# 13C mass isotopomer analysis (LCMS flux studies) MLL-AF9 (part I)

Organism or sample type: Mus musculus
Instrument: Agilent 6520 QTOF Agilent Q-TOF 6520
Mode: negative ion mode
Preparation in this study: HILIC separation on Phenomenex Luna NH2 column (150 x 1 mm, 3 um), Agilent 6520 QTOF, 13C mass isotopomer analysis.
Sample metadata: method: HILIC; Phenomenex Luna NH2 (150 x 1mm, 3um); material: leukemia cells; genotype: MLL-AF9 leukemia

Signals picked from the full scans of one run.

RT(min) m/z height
14.21 435.252 2.5e3
14.21 219.041 1.7e3
14.21 401.100 1.6e3
14.21 388.132 1.6e3
14.21 439.270 1.3e3
14.21 461.057 1.3e3
14.22 644.316 2.8e3
14.22 282.096 1.6e3
14.22 472.243 1.5e3
14.22 763.351 1.3e3
14.24 220.031 5.7e3
14.24 182.057 3.1e3
14.24 487.272 1.9e3
14.24 727.275 1.9e3
14.24 246.022 1.8e3
14.24 96.970 1.7e3
14.24 296.010 1.3e3
14.26 223.205 5.2e3
14.26 437.266 5.0e3
14.26 635.236 2.4e3
14.26 503.268 1.6e3
14.26 120.014 1.4e3
14.26 545.272 1.4e3
14.26 278.044 1.3e3
14.26 421.268 1.2e3
14.27 267.196 4.0e3
14.27 431.224 3.4e3
14.27 470.264 1.7e3
14.27 630.303 1.7e3
14.27 473.243 1.5e3
14.27 515.272 1.3e3
14.27 417.210 1.3e3
14.27 578.317 1.2e3
14.29 329.195 2.5e3
14.29 776.382 1.8e3
14.29 930.410 1.4e3
14.29 453.221 1.2e3
14.31 299.188 2.9e3
14.31 623.256 1.6e3
14.31 338.973 1.3e3
